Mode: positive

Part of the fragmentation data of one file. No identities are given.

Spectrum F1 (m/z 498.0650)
337.020, Intensität 100.0 / 463.052, Intensität 100.0 / 481.062, Intensität 100.0.

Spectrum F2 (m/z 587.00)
565.000, Intensität 100.0 / 587.000, Intensität 100.0.

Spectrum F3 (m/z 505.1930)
283.065, Intensität 100.0 / 445.112, Intensität 35.0 / 151.020, Intensität 14.0 / 179.015, Intensität 10.0 / 211.044, Intensität 9.0 / 223.022, Intensität 7.0 / 178.055, Intensität 5.0 / 207.007, Intensität 5.0 / 237.020, Intensität 5.0 / 239.036, Intensität 5.0 / 123.031, Intensität 3.0 / 195.012, Intensität 3.0 / 251.031, Intensität 3.0 / 505.193, Intensität 3.0.
